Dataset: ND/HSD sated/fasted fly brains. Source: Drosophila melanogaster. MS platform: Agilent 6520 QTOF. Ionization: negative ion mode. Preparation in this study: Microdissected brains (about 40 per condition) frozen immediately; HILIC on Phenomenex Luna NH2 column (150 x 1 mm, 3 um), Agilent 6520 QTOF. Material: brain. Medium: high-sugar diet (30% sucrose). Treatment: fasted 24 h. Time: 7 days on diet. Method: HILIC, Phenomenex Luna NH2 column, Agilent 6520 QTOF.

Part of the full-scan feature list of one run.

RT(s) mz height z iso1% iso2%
853 270.878 8.0e2 - - -
853 1030.010 7.9e2 - - -
854 966.477 1.9e3 - - -
854 350.861 8.3e2 - - -
854 246.980 6.4e2 - - -
855 975.960 1.4e3 2 105 -
856 195.084 1.9e3 - - -
856 986.973 1.2e3 2 73 -
856 1000.929 1.0e3 - - -
856 310.891 9.6e2 - - -
857 214.933 1.0e3 - - -
857 984.456 7.3e2 2 98 -
857 364.890 6.9e2 - - -
859 963.963 6.5e2 - - -
861 1041.038 1.1e3 - - -
861 216.922 7.2e2 - - -
861 244.907 6.8e2 - - -
862 195.082 1.9e3 - - -
862 247.040 8.6e2 - - -
864 233.049 8.0e2 - - -
864 178.058 6.8e2 - - -
865 238.900 7.3e2 - - -
865 294.894 7.0e2 - - -
866 198.962 9.8e2 - - -
866 973.974 6.9e2 2 90 -
866 983.979 6.4e2 - - -
869 950.956 1.7e3 2 100 -
869 235.181 6.7e2 - - -
870 156.987 1.3e3 - - -
871 227.201 1.1e3 - - -
874 234.919 1.2e3 - - -
874 211.059 1.0e3 - - -
879 174.107 9.1e2 - - -
879 152.937 7.2e2 - - -
880 294.887 7.8e2 - - -
881 258.920 1.4e3 - - -
882 140.938 8.6e2 - - -
882 285.098 7.3e2 - - -
883 195.084 1.8e3 - - -
883 171.138 1.0e3 - - -
885 217.002 9.2e2 - - -
887 121.030 8.2e2 - - -
890 143.107 1.0e3 - - -
890 214.919 9.6e2 - - -
890 208.071 6.9e2 - - -
892 270.930 9.5e2 - - -
892 211.061 7.4e2 - - -
892 196.931 7.3e2 - - -
893 178.061 6.8e2 - - -
894 325.017 7.3e2 - - -
894 150.937 6.8e2 - - -
895 283.264 1.1e3 - - -
895 135.030 9.8e2 - - -
896 192.954 9.6e2 - - -
898 193.045 7.0e2 - - -
900 234.923 1.6e3 - - -
901 288.908 1.3e3 - - -
901 270.926 7.7e2 - - -
904 208.934 1.4e3 - - -
906 827.225 8.6e2 - - -
907 364.888 9.9e2 - - -
910 247.045 9.7e2 - - -
911 233.044 8.5e2 - - -
914 150.943 7.5e2 - - -
914 196.902 7.5e2 - - -
915 174.060 8.9e2 - - -
915 1002.930 8.3e2 - - -
915 198.960 7.6e2 - - -
916 285.099 7.8e2 - - -
916 233.049 7.7e2 - - -
916 212.910 6.8e2 - - -
916 330.896 6.3e2 - - -
917 258.921 1.7e3 - - -
918 220.889 1.3e3 - - -
919 211.058 9.5e2 - - -
920 255.233 1.5e3 - - -
921 211.062 8.3e2 - - -
921 294.885 7.0e2 - - -
922 288.907 1.1e3 - - -
922 94.981 1.1e3 - - -
923 310.898 2.0e3 1 15 -
923 194.938 1.8e3 - - -
923 248.972 1.6e3 - - -
923 121.030 1.0e3 - - -
924 156.946 1.6e3 - - -
924 192.902 1.5e3 - - -
924 1000.924 1.0e3 - - -
925 352.859 7.3e2 - - -
927 336.898 1.8e3 - - -
927 176.045 8.7e2 - - -
927 199.169 6.5e2 - - -
928 140.938 9.3e2 - - -
928 1030.012 8.4e2 - - -
930 233.923 1.9e3 - - -
930 155.947 1.8e3 - - -
930 270.881 1.7e3 - - -
930 364.890 8.3e2 - - -
930 211.062 8.2e2 - - -
930 370.864 6.9e2 - - -
931 154.062 6.6e2 - - -
